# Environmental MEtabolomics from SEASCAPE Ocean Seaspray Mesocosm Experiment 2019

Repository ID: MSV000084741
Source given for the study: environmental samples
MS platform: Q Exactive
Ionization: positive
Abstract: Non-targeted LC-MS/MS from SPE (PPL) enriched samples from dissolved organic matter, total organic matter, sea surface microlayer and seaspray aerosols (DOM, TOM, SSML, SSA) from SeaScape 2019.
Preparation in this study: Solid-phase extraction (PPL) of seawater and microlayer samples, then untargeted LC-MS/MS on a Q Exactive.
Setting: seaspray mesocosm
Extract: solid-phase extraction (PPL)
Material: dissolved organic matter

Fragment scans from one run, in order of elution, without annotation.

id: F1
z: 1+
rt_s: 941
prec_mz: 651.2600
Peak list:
338.1259 675, 337.1234 1000, 336.1202 692

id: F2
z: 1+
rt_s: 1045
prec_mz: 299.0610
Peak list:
282.1436 906, 281.1886 1000, 253.1947 629, 239.1777 845
239.1417 685, 213.1269 665, 211.1102 638, 197.1313 827
173.1318 649, 159.1159 621

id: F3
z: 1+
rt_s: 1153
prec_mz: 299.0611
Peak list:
281.1879 1000, 243.0981 959, 225.1250 791, 211.1466 778
211.1103 736, 197.1311 726, 147.0794 759, 145.1004 742
121.1005 939, 105.0692 773

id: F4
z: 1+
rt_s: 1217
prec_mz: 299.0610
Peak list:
285.0287 1000, 253.1601 533, 239.1799 652, 187.1116 471
175.1117 497, 145.1010 508, 131.0858 530, 124.0611 470
121.1010 535, 120.1138 540

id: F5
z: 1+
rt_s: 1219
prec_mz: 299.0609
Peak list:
285.0276 729, 284.1541 548, 281.1887 744, 281.1518 397
253.1931 1000, 239.1418 667, 211.1475 420, 171.1151 588
159.1157 739, 147.1160 514

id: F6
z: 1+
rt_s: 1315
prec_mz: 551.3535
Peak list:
529.4948 392, 524.4634 400, 491.3317 1000, 490.3400 397
488.5154 388, 442.4223 397, 409.3300 597, 393.2942 377
181.8706 433, 97.1006 373
